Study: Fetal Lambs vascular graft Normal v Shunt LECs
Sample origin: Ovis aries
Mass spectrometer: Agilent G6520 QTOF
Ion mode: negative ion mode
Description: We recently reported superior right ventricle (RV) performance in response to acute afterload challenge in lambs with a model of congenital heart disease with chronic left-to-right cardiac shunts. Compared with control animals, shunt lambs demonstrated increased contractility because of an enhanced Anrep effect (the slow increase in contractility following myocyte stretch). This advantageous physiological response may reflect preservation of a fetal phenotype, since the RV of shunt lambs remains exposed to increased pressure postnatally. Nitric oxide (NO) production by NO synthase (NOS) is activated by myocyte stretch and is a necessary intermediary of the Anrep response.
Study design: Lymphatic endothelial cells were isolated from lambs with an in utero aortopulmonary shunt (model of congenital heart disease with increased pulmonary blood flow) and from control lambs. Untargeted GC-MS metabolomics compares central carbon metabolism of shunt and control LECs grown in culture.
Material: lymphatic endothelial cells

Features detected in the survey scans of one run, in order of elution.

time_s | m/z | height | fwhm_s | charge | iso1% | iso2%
1200 | 490.825 | 5.4e2 | 9 | - | - | -
1201 | 456.853 | 1.7e3 | 26 | - | - | -
1201 | 234.930 | 1.3e3 | 22 | - | - | -
1201 | 275.031 | 9.4e2 | 18 | - | - | -
1201 | 199.182 | 9.1e2 | 19 | - | - | -
1201 | 458.849 | 6.6e2 | 24 | - | - | -
1201 | 174.069 | 5.0e2 | 12 | - | - | -
1203 | 171.149 | 1.5e3 | 32 | - | - | -
1203 | 122.976 | 9.8e2 | 35 | - | - | -
1204 | 214.928 | 5.0e2 | 8 | - | - | -
1205 | 597.997 | 1.9e3 | 18 | - | - | -
1205 | 486.004 | 1.7e3 | 13 | - | - | -
1205 | 283.281 | 1.6e3 | 6 | - | - | -
1205 | 256.252 | 8.2e2 | 24 | - | - | -
1205 | 579.981 | 5.2e2 | 13 | - | - | -
1206 | 453.556 | 1.3e3 | 16 | 1 | 36 | -
1206 | 166.034 | 1.0e3 | 13 | - | - | -
1207 | 511.541 | 2.1e3 | 15 | 1 | 44 | -
1207 | 381.107 | 1.4e3 | 13 | - | - | -
1207 | 502.535 | 9.5e2 | 13 | - | - | -
1207 | 494.547 | 5.0e2 | 9 | - | - | -
1207 | 605.982 | 4.5e2 | 10 | - | - | -
1207 | 782.035 | 4.3e2 | 4 | - | - | -
1208 | 362.067 | 2.2e3 | 15 | - | - | -
1208 | 408.036 | 2.0e3 | 11 | - | - | -
1208 | 407.567 | 1.6e3 | 6 | - | - | -
1208 | 346.072 | 1.6e3 | 13 | - | - | -
1208 | 928.089 | 1.4e3 | 12 | 1 | 48 | -
1208 | 910.080 | 1.4e3 | 11 | - | - | -
1208 | 405.578 | 1.3e3 | 12 | - | - | -
1208 | 502.008 | 1.2e3 | 15 | - | - | -
1208 | 344.057 | 1.2e3 | 11 | - | - | -
1208 | 315.040 | 1.2e3 | 12 | - | - | -
1208 | 520.545 | 1.0e3 | 13 | - | - | -
1208 | 575.115 | 1.0e3 | 10 | - | - | -
1208 | 890.103 | 9.4e2 | 12 | 1 | 48 | -
1208 | 819.144 | 9.2e2 | 10 | - | - | -
1208 | 907.061 | 8.0e2 | 8 | - | - | -
1208 | 623.996 | 7.5e2 | 8 | - | - | -
1208 | 254.716 | 4.7e2 | 8 | - | - | -
1208 | 701.972 | 4.1e2 | 6 | - | - | -
1209 | 479.994 | 2.3e3 | 14 | - | - | -
1209 | 211.014 | 1.4e3 | 13 | - | - | -
1209 | 272.971 | 1.4e3 | 14 | - | - | -
1209 | 383.078 | 1.2e3 | 11 | - | - | -
1209 | 529.548 | 1.0e3 | 16 | - | - | -
1209 | 490.560 | 9.3e2 | 18 | - | - | -
1209 | 652.073 | 9.1e2 | 9 | - | - | -
1209 | 636.084 | 8.8e2 | 9 | 2 | 50 | -
1209 | 78.965 | 7.9e2 | 7 | - | - | -
1209 | 243.500 | 7.3e2 | 14 | - | - | -
1209 | 357.107 | 7.3e2 | 11 | - | - | -
1209 | 830.640 | 6.7e2 | 11 | - | - | -
1209 | 912.102 | 6.3e2 | 9 | - | - | -
1209 | 479.090 | 4.8e2 | 8 | - | - | -
1209 | 742.105 | 4.6e2 | 11 | - | - | -
1211 | 399.117 | 2.1e3 | 11 | - | - | -
1211 | 461.076 | 1.9e3 | 12 | - | - | -
1211 | 424.029 | 1.8e3 | 13 | - | - | -
1211 | 512.045 | 1.2e3 | 16 | - | - | -
1211 | 546.016 | 9.8e2 | 10 | - | - | -
1211 | 819.641 | 7.6e2 | 11 | - | - | -
1211 | 911.076 | 6.5e2 | 11 | - | - | -
1211 | 419.068 | 6.1e2 | 9 | - | - | -
1211 | 816.134 | 5.7e2 | 11 | - | - | -
1211 | 463.545 | 4.7e2 | 10 | - | - | -
1212 | 665.071 | 9.6e2 | 10 | - | - | -
1212 | 422.553 | 8.6e2 | 16 | - | - | -
1212 | 806.126 | 6.0e2 | 8 | - | - | -
1212 | 550.530 | 5.4e2 | 10 | - | - | -
1212 | 481.557 | 5.3e2 | 7 | - | - | -
1212 | 340.006 | 5.1e2 | 11 | - | - | -
1212 | 750.163 | 5.0e2 | 11 | - | - | -
1213 | 501.551 | 6.5e2 | 12 | - | - | -
1213 | 530.046 | 5.8e2 | 8 | - | - | -
1213 | 290.981 | 5.2e2 | 8 | - | - | -
1213 | 815.118 | 4.1e2 | 5 | - | - | -
1213 | 213.193 | 4.1e2 | 16 | - | - | -
1214 | 473.549 | 8.8e2 | 8 | - | - | -
1214 | 134.979 | 6.0e2 | 21 | - | - | -
1214 | 437.552 | 5.9e2 | 11 | - | - | -
1215 | 388.568 | 1.9e3 | 10 | - | - | -
1215 | 760.111 | 1.6e3 | 12 | 1 | 29 | 29
1215 | 512.539 | 8.2e2 | 6 | - | - | -
1215 | 241.231 | 6.4e2 | 5 | - | - | -
1215 | 599.005 | 5.0e2 | 5 | - | - | -
1215 | 492.542 | 5.0e2 | 13 | - | - | -
1216 | 820.118 | 7.1e2 | 9 | - | - | -
1216 | 259.935 | 6.5e2 | 14 | - | - | -
1216 | 416.289 | 6.4e2 | 15 | - | - | -
1216 | 818.097 | 4.2e2 | 11 | - | - | -
1218 | 398.561 | 1.5e3 | 11 | - | - | -
1218 | 227.215 | 9.9e2 | 31 | - | - | -
1218 | 199.180 | 8.6e2 | 9 | - | - | -
1218 | 320.043 | 6.6e2 | 8 | - | - | -
1218 | 132.942 | 4.7e2 | 11 | - | - | -
1219 | 758.095 | 1.3e3 | 9 | - | - | -
1219 | 184.997 | 1.1e3 | 17 | - | - | -
1219 | 440.894 | 7.0e2 | 12 | - | - | -
1219 | 272.896 | 6.9e2 | 8 | - | - | -
1219 | 581.395 | 6.2e2 | 23 | - | - | -
1219 | 577.845 | 5.5e2 | 10 | - | - | -
1219 | 579.839 | 4.5e2 | 7 | - | - | -
1220 | 176.056 | 1.2e3 | 24 | - | - | -
1220 | 293.905 | 9.1e2 | 8 | - | - | -
1220 | 257.936 | 5.4e2 | 11 | - | - | -
1220 | 449.312 | 5.1e2 | 12 | - | - | -
1220 | 185.164 | 4.8e2 | 6 | - | - | -
1221 | 578.842 | 1.2e3 | 16 | - | - | -
1221 | 294.905 | 8.6e2 | 9 | - | - | -
1221 | 594.803 | 6.5e2 | 6 | - | - | -
1221 | 173.088 | 5.2e2 | 19 | - | - | -
1221 | 358.896 | 5.1e2 | 9 | - | - | -
1221 | 384.984 | 4.6e2 | 14 | - | - | -
1222 | 456.853 | 2.3e3 | 16 | - | - | -
1222 | 414.890 | 1.8e3 | 13 | 1 | 25 | -
1222 | 372.989 | 8.3e2 | 13 | - | - | -
1222 | 274.895 | 8.3e2 | 13 | - | - | -
1222 | 455.856 | 5.1e2 | 9 | - | - | -
1222 | 656.817 | 5.0e2 | 6 | - | - | -
1222 | 177.050 | 4.9e2 | 11 | - | - | -
1223 | 119.036 | 8.5e2 | 17 | - | - | -
1224 | 412.843 | 1.8e3 | 13 | - | - | -
1224 | 433.315 | 1.6e3 | 21 | 1 | 37 | -
1224 | 788.118 | 1.0e3 | 16 | - | - | -
1224 | 393.560 | 7.2e2 | 15 | - | - | -
1226 | 283.279 | 1.8e3 | 28 | - | - | -
1226 | 473.866 | 1.4e3 | 17 | - | - | -
1226 | 338.913 | 9.0e2 | 18 | - | - | -
1226 | 430.855 | 8.5e2 | 14 | - | - | -
1226 | 638.807 | 5.6e2 | 12 | - | - | -
1226 | 158.136 | 5.5e2 | 11 | - | - | -
1226 | 459.336 | 4.6e2 | 12 | - | - | -
1227 | 612.862 | 5.8e2 | 8 | - | - | -
1228 | 174.966 | 1.9e3 | 19 | - | - | -
1228 | 476.862 | 1.7e3 | 16 | 1 | 30 | -
1228 | 395.888 | 1.6e3 | 17 | - | - | -
1228 | 166.033 | 1.4e3 | 13 | - | - | -
1228 | 337.915 | 1.4e3 | 17 | - | - | -
1228 | 155.957 | 1.3e3 | 53 | - | - | -
1229 | 229.045 | 6.4e2 | 9 | - | - | -
1230 | 173.968 | 2.3e3 | 20 | - | - | -
1230 | 335.919 | 1.2e3 | 18 | - | - | -
1231 | 198.984 | 8.1e2 | 7 | - | - | -
1231 | 122.987 | 7.0e2 | 7 | - | - | -
1231 | 358.927 | 5.6e2 | 7 | - | - | -
1231 | 137.958 | 4.9e2 | 9 | - | - | -
1233 | 122.051 | 1.6e3 | 7 | - | - | -
1233 | 98.967 | 7.1e2 | 11 | - | - | -
1240 | 77.051 | 8.6e2 | 6 | - | - | -
1244 | 413.917 | 4.6e2 | 6 | - | - | -
1245 | 516.997 | 2.2e3 | 9 | 1 | 29 | -
1245 | 476.861 | 1.7e3 | 9 | - | - | -
1245 | 565.967 | 1.6e3 | 9 | 1 | 32 | -
1245 | 578.840 | 1.5e3 | 8 | - | - | -
1245 | 158.935 | 1.4e3 | 9 | - | - | -
1245 | 538.022 | 1.0e3 | 6 | - | - | -
1245 | 808.150 | 7.8e2 | 9 | - | - | -
1245 | 198.966 | 7.4e2 | 9 | - | - | -
1245 | 176.940 | 7.4e2 | 9 | - | - | -
1245 | 477.858 | 6.1e2 | 9 | - | - | -
1245 | 262.973 | 5.5e2 | 7 | - | - | -
1245 | 416.892 | 4.6e2 | 5 | - | - | -
1246 | 134.056 | 2.3e3 | 9 | - | - | -
1246 | 448.022 | 1.8e3 | 9 | - | - | -
1246 | 346.073 | 1.8e3 | 9 | - | - | -
1246 | 194.948 | 1.5e3 | 9 | - | - | -
1246 | 427.046 | 1.5e3 | 9 | - | - | -
1246 | 226.955 | 1.4e3 | 6 | - | - | -
1246 | 122.041 | 1.3e3 | 9 | - | - | -
1246 | 335.918 | 1.2e3 | 9 | - | - | -
1246 | 340.957 | 1.1e3 | 8 | - | - | -
1246 | 638.057 | 8.8e2 | 9 | - | - | -
1246 | 412.941 | 8.3e2 | 8 | - | - | -
1246 | 766.143 | 8.3e2 | 8 | - | - | -
1246 | 403.575 | 8.1e2 | 8 | - | - | -
1246 | 382.568 | 6.8e2 | 8 | - | - | -
1246 | 304.935 | 6.2e2 | 5 | - | - | -
1246 | 443.041 | 4.8e2 | 6 | - | - | -
1246 | 117.006 | 4.7e2 | 6 | - | - | -
1247 | 263.490 | 2.0e3 | 9 | 2 | 40 | -
1247 | 543.968 | 1.7e3 | 9 | - | - | -
1247 | 392.922 | 1.2e3 | 9 | - | - | -
1247 | 274.897 | 9.8e2 | 8 | - | - | -
1247 | 166.033 | 9.3e2 | 7 | - | - | -
1247 | 519.871 | 6.7e2 | 5 | - | - | -
1247 | 134.975 | 6.5e2 | 6 | - | - | -
1247 | 580.837 | 6.0e2 | 6 | - | - | -
1247 | 284.281 | 4.3e2 | 8 | - | - | -
1247 | 682.822 | 4.1e2 | 7 | - | - | -
1248 | 339.005 | 1.8e3 | 9 | - | - | -
1248 | 248.986 | 1.6e3 | 9 | - | - | -
1248 | 590.003 | 1.1e3 | 8 | - | - | -
1248 | 197.050 | 1.0e3 | 9 | - | - | -
1248 | 318.904 | 8.2e2 | 5 | - | - | -
1248 | 645.954 | 7.5e2 | 9 | - | - | -
1248 | 455.855 | 6.5e2 | 5 | - | - | -
1248 | 379.008 | 5.5e2 | 6 | - | - | -
1248 | 413.842 | 5.3e2 | 4 | - | - | -
1248 | 158.135 | 5.3e2 | 9 | - | - | -
1248 | 96.977 | 5.2e2 | 7 | - | - | -
1248 | 256.983 | 5.1e2 | 6 | - | - | -
1248 | 59.019 | 4.4e2 | 8 | - | - | -
1248 | 538.992 | 4.2e2 | 8 | - | - | -
1249 | 352.874 | 1.8e3 | 9 | - | - | -
1249 | 547.969 | 1.6e3 | 9 | - | - | -
1249 | 370.886 | 1.3e3 | 9 | - | - | -
1249 | 408.029 | 1.3e3 | 8 | - | - | -
1249 | 132.941 | 8.0e2 | 7 | - | - | -
1249 | 577.846 | 7.4e2 | 4 | - | - | -
1249 | 579.846 | 6.9e2 | 7 | - | - | -
1249 | 358.896 | 6.4e2 | 8 | - | - | -
1249 | 596.839 | 4.8e2 | 14 | - | - | -
1249 | 138.029 | 4.7e2 | 10 | - | - | -
1250 | 397.884 | 2.2e3 | 9 | - | - | -
1250 | 473.867 | 1.7e3 | 8 | - | - | -
1250 | 155.957 | 1.6e3 | 9 | - | - | -
1250 | 398.881 | 1.6e3 | 7 | - | - | -
1250 | 518.873 | 1.5e3 | 9 | - | - | -
1250 | 433.315 | 1.3e3 | 7 | 1 | 45 | -
1250 | 457.852 | 1.1e3 | 6 | - | - | -
1250 | 115.084 | 1.0e3 | 7 | - | - | -
1250 | 176.058 | 8.9e2 | 9 | - | - | -
1250 | 306.091 | 8.2e2 | 9 | - | - | -
1250 | 638.809 | 8.2e2 | 9 | 1 | 52 | -
1250 | 312.911 | 8.0e2 | 9 | - | - | -
1250 | 227.215 | 7.7e2 | 9 | - | - | -
1250 | 517.869 | 6.7e2 | 7 | - | - | -
1250 | 390.272 | 5.8e2 | 9 | - | - | -
1251 | 395.890 | 1.8e3 | 6 | - | - | -
1251 | 412.844 | 1.5e3 | 9 | - | - | -
1251 | 234.931 | 1.5e3 | 9 | - | - | -
1251 | 129.100 | 1.3e3 | 9 | - | - | -
1251 | 535.834 | 1.3e3 | 9 | - | - | -
1251 | 294.904 | 9.0e2 | 9 | - | - | -
1251 | 594.804 | 7.9e2 | 9 | - | - | -
1251 | 500.864 | 7.8e2 | 9 | - | - | -
1251 | 354.875 | 6.7e2 | 9 | - | - | -
1251 | 612.810 | 5.3e2 | 7 | - | - | -
1251 | 115.045 | 4.7e2 | 6 | - | - | -
1254 | 119.036 | 8.4e2 | 23 | - | - | -
1259 | 77.047 | 1.1e3 | 14 | - | - | -
1261 | 475.863 | 2.3e3 | 6 | - | - | -
1261 | 248.986 | 1.5e3 | 5 | - | - | -
1261 | 535.834 | 1.3e3 | 5 | - | - | -
1261 | 578.839 | 1.3e3 | 6 | - | - | -
1261 | 293.907 | 1.1e3 | 5 | - | - | -
1261 | 191.029 | 1.1e3 | 6 | - | - | -
1261 | 116.081 | 8.0e2 | 6 | - | - | -
1261 | 588.002 | 6.7e2 | 5 | - | - | -
1261 | 577.846 | 5.6e2 | 6 | - | - | -
1261 | 138.028 | 4.5e2 | 6 | - | - | -
1261 | 312.914 | 4.2e2 | 6 | - | - | -
1262 | 398.882 | 2.0e3 | 6 | - | - | -
1262 | 476.861 | 1.8e3 | 6 | - | - | -
1262 | 337.914 | 1.6e3 | 6 | - | - | -
1262 | 143.117 | 1.4e3 | 6 | - | - | -
1262 | 129.101 | 1.1e3 | 6 | - | - | -
1262 | 306.092 | 1.0e3 | 6 | - | - | -
1262 | 490.822 | 9.3e2 | 6 | - | - | -
1262 | 638.059 | 8.3e2 | 6 | - | - | -
1262 | 272.901 | 6.3e2 | 5 | - | - | -
1262 | 115.048 | 4.6e2 | 9 | - | - | -
1264 | 310.916 | 1.9e3 | 6 | - | - | -
1264 | 473.868 | 1.6e3 | 6 | - | - | -
1264 | 122.041 | 1.5e3 | 6 | - | - | -
1264 | 352.876 | 1.5e3 | 6 | 1 | 38 | -
1264 | 518.872 | 1.1e3 | 6 | - | - | -
1264 | 533.834 | 7.3e2 | 5 | - | - | -
1264 | 259.934 | 6.9e2 | 5 | - | - | -
1265 | 283.278 | 1.5e3 | 6 | - | - | -
1265 | 156.957 | 1.3e3 | 6 | - | - | -
1265 | 552.842 | 1.2e3 | 6 | 1 | 45 | -
1265 | 407.299 | 8.6e2 | 6 | - | - | -
1265 | 98.959 | 7.4e2 | 6 | - | - | -
1265 | 612.811 | 5.3e2 | 6 | - | - | -
1269 | 210.933 | 5.6e2 | 13 | - | - | -
1271 | 171.150 | 1.3e3 | 8 | - | - | -
1271 | 116.082 | 7.3e2 | 10 | - | - | -
1275 | 137.945 | 7.0e2 | 14 | - | - | -
1275 | 173.086 | 5.3e2 | 13 | - | - | -
1275 | 416.293 | 5.0e2 | 11 | - | - | -
1275 | 260.935 | 4.7e2 | 8 | - | - | -
1276 | 248.986 | 1.5e3 | 12 | - | - | -
1276 | 98.959 | 1.0e3 | 35 | - | - | -
1276 | 500.860 | 6.2e2 | 4 | - | - | -
1276 | 449.313 | 5.2e2 | 4 | - | - | -
1277 | 156.957 | 2.1e3 | 16 | - | - | -
1277 | 294.905 | 8.4e2 | 4 | - | - | -
1277 | 415.891 | 4.8e2 | 4 | - | - | -
1278 | 227.213 | 1.1e3 | 13 | - | - | -
1281 | 77.046 | 1.2e3 | 36 | - | - | -
1281 | 234.933 | 1.1e3 | 12 | - | - | -
1281 | 286.926 | 8.8e2 | 13 | - | - | -
1281 | 407.297 | 8.0e2 | 16 | - | - | -
1281 | 214.926 | 6.5e2 | 15 | - | - | -
1281 | 581.391 | 6.0e2 | 18 | - | - | -
1282 | 274.895 | 1.2e3 | 7 | - | - | -
1282 | 430.854 | 8.7e2 | 17 | 1 | 40 | -
1282 | 176.986 | 7.0e2 | 9 | - | - | -
1282 | 607.410 | 4.2e2 | 13 | - | - | -
1283 | 233.936 | 1.2e3 | 43 | - | - | -
1283 | 612.810 | 7.7e2 | 17 | - | - | -
1284 | 293.906 | 1.4e3 | 18 | - | - | -
1284 | 197.050 | 9.8e2 | 14 | - | - | -
1284 | 353.875 | 5.6e2 | 14 | - | - | -
1284 | 527.987 | 4.5e2 | 11 | - | - | -
1285 | 433.317 | 2.0e3 | 43 | 1 | 38 | -
1285 | 552.841 | 1.2e3 | 17 | - | - | -
1285 | 533.836 | 9.1e2 | 7 | - | - | -
1285 | 426.042 | 8.6e2 | 21 | - | - | -
1285 | 117.008 | 6.2e2 | 7 | - | - | -
1286 | 122.041 | 1.4e3 | 18 | - | - | -
1286 | 358.898 | 1.1e3 | 13 | - | - | -
1286 | 455.854 | 8.3e2 | 5 | - | - | -
1286 | 256.249 | 7.4e2 | 10 | - | - | -
1286 | 656.823 | 6.8e2 | 5 | - | - | -
1286 | 233.057 | 6.4e2 | 22 | - | - | -
1286 | 158.135 | 5.3e2 | 12 | - | - | -
1286 | 516.824 | 5.0e2 | 12 | - | - | -
1287 | 191.030 | 1.0e3 | 15 | - | - | -
1287 | 176.056 | 9.9e2 | 10 | - | - | -
1287 | 272.898 | 6.7e2 | 11 | - | - | -
1287 | 241.229 | 5.1e2 | 11 | - | - | -
1287 | 130.099 | 4.8e2 | 10 | - | - | -
1287 | 213.197 | 4.6e2 | 10 | - | - | -
1287 | 554.840 | 4.0e2 | 11 | - | - | -
1288 | 517.874 | 9.2e2 | 18 | - | - | -
1288 | 259.934 | 9.1e2 | 17 | - | - | -
1288 | 138.949 | 7.8e2 | 10 | - | - | -
1288 | 235.191 | 6.3e2 | 16 | - | - | -
1288 | 682.814 | 4.2e2 | 10 | - | - | -
1290 | 339.003 | 1.3e3 | 38 | - | - | -
1290 | 134.974 | 1.0e3 | 10 | - | - | -
1290 | 655.814 | 5.6e2 | 9 | - | - | -
1290 | 59.019 | 5.1e2 | 9 | - | - | -
1290 | 155.069 | 4.1e2 | 16 | - | - | -
1291 | 362.069 | 1.5e3 | 20 | - | - | -
1291 | 116.079 | 7.4e2 | 8 | - | - | -
1291 | 605.994 | 5.3e2 | 9 | - | - | -
1291 | 311.915 | 5.0e2 | 9 | - | - | -
1292 | 581.968 | 2.0e3 | 12 | - | - | -
1292 | 532.993 | 1.2e3 | 13 | - | - | -
1292 | 443.037 | 1.2e3 | 17 | - | - | -
1292 | 137.945 | 5.9e2 | 14 | - | - | -
1294 | 208.098 | 5.4e2 | 6 | - | - | -
1295 | 271.487 | 2.1e3 | 14 | - | - | -
1295 | 524.010 | 2.1e3 | 18 | - | - | -
1295 | 559.962 | 1.5e3 | 12 | - | - | -
1295 | 465.011 | 9.0e2 | 19 | - | - | -
1295 | 580.843 | 7.5e2 | 10 | - | - | -
1295 | 399.885 | 5.7e2 | 10 | - | - | -
1295 | 544.474 | 4.9e2 | 8 | - | - | -
1296 | 184.997 | 8.5e2 | 27 | - | - | -
1296 | 256.249 | 7.2e2 | 7 | - | - | -
1296 | 499.866 | 5.5e2 | 19 | - | - | -
1299 | 227.216 | 9.8e2 | 19 | - | - | -
1299 | 312.911 | 9.6e2 | 25 | - | - | -
1299 | 259.934 | 8.6e2 | 16 | - | - | -
1299 | 318.904 | 8.2e2 | 40 | - | - | -
1299 | 371.888 | 6.1e2 | 27 | - | - | -
1299 | 229.027 | 5.5e2 | 11 | - | - | -
1299 | 138.028 | 4.2e2 | 10 | - | - | -
1300 | 577.843 | 1.1e3 | 36 | - | - | -
1300 | 439.895 | 5.1e2 | 24 | - | - | -
1300 | 554.841 | 4.9e2 | 6 | - | - | -
1300 | 607.408 | 4.8e2 | 7 | - | - | -
1301 | 518.871 | 1.6e3 | 43 | 1 | 38 | -
1301 | 59.020 | 4.7e2 | 14 | - | - | -
1302 | 234.930 | 1.3e3 | 6 | - | - | -
1302 | 306.091 | 1.2e3 | 21 | - | - | -
1302 | 191.031 | 9.3e2 | 45 | - | - | -
1302 | 560.829 | 6.8e2 | 14 | - | - | -
1302 | 416.282 | 6.0e2 | 8 | - | - | -
1302 | 658.815 | 5.4e2 | 12 | - | - | -
1302 | 252.936 | 5.1e2 | 13 | - | - | -
1302 | 379.005 | 4.5e2 | 10 | - | - | -
1304 | 199.183 | 7.4e2 | 15 | - | - | -
1304 | 241.230 | 6.9e2 | 21 | - | - | -
1304 | 390.275 | 6.9e2 | 11 | - | - | -
1305 | 578.841 | 2.0e3 | 43 | - | - | -
1305 | 458.852 | 1.1e3 | 39 | - | - | -
1305 | 430.855 | 9.2e2 | 14 | - | - | -
1305 | 455.860 | 9.2e2 | 7 | - | - | -
1305 | 449.314 | 5.4e2 | 12 | - | - | -
1305 | 311.917 | 4.5e2 | 6 | - | - | -
1306 | 198.963 | 1.0e3 | 15 | - | - | -
1306 | 138.947 | 7.9e2 | 11 | - | - | -
1306 | 416.290 | 6.0e2 | 10 | - | - | -
1306 | 372.883 | 5.9e2 | 9 | - | - | -
1306 | 141.025 | 4.2e2 | 7 | - | - | -
1307 | 656.825 | 9.1e2 | 16 | - | - | -
1307 | 407.299 | 8.2e2 | 22 | - | - | -
1307 | 353.876 | 6.6e2 | 12 | - | - | -
1307 | 399.880 | 6.2e2 | 8 | - | - | -
1307 | 318.530 | 4.3e2 | 8 | - | - | -
1309 | 455.855 | 1.0e3 | 10 | - | - | -
1309 | 257.938 | 8.8e2 | 14 | - | - | -
1309 | 272.896 | 7.8e2 | 18 | - | - | -
1309 | 260.932 | 6.8e2 | 21 | - | - | -
